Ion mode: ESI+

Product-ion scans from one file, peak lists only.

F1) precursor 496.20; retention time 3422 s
496.2000 ... 999
